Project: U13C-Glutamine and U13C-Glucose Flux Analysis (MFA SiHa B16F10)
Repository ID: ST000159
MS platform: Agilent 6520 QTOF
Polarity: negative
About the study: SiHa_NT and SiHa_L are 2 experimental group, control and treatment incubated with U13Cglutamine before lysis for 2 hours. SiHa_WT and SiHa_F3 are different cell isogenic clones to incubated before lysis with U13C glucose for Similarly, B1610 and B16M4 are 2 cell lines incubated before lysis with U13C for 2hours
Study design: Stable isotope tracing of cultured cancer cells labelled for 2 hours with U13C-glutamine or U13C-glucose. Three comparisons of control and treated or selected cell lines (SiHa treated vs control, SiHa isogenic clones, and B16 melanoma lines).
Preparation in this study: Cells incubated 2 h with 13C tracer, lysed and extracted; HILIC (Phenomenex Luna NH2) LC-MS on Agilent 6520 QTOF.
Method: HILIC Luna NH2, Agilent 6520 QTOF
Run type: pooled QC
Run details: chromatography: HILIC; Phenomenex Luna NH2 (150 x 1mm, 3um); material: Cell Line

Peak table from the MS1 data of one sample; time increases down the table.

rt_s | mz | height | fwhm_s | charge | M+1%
222 | 355.276 | 1.2e3 | 12 | - | -
223 | 308.190 | 3.8e3 | 20 | - | -
223 | 521.295 | 1.7e3 | 16 | 1 | 50
223 | 143.106 | 1.1e3 | 52 | - | -
224 | 399.116 | 3.1e3 | 111 | - | -
224 | 195.069 | 2.8e3 | 20 | - | -
224 | 331.264 | 2.4e3 | 24 | - | -
224 | 514.322 | 1.6e3 | 10 | - | -
224 | 325.298 | 1.3e3 | 12 | - | -
225 | 207.135 | 3.5e3 | 20 | - | -
225 | 507.295 | 2.8e3 | 20 | - | -
225 | 560.199 | 1.5e3 | 22 | - | -
225 | 365.341 | 1.5e3 | 26 | - | -
225 | 339.125 | 1.2e3 | 9 | - | -
226 | 307.263 | 3.5e3 | 22 | - | -
226 | 381.161 | 3.0e3 | 25 | - | -
226 | 513.325 | 2.5e3 | 20 | - | -
226 | 509.325 | 1.7e3 | 8 | - | -
226 | 407.148 | 1.2e3 | 10 | - | -
227 | 734.528 | 3.6e3 | 37 | 1 | 62
227 | 759.543 | 3.5e3 | 8 | - | -
227 | 484.242 | 1.9e3 | 11 | - | -
227 | 727.517 | 1.6e3 | 49 | - | -
227 | 121.031 | 1.4e3 | 23 | - | -
227 | 514.315 | 1.4e3 | 18 | - | -
227 | 477.106 | 1.2e3 | 8 | - | -
228 | 339.325 | 2.3e3 | 19 | - | -
228 | 699.557 | 1.9e3 | 29 | - | -
228 | 493.313 | 1.6e3 | 7 | - | -
228 | 214.096 | 1.3e3 | 17 | - | -
228 | 489.321 | 1.3e3 | 19 | - | -
229 | 757.550 | 3.9e3 | 23 | - | -
229 | 508.296 | 1.7e3 | 19 | - | -
229 | 358.241 | 1.3e3 | 20 | - | -
230 | 193.055 | 3.9e3 | 91 | - | -
230 | 495.347 | 3.6e3 | 20 | - | -
230 | 391.284 | 2.4e3 | 8 | - | -
230 | 230.997 | 2.1e3 | 15 | - | -
230 | 251.094 | 1.9e3 | 20 | - | -
230 | 227.097 | 1.6e3 | 21 | - | -
